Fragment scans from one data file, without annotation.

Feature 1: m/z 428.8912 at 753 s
98.9843 : 100 / 318.9226 : 20 / 208.9534 : 20 / 74.9997 : 13 / 428.8919 : 6
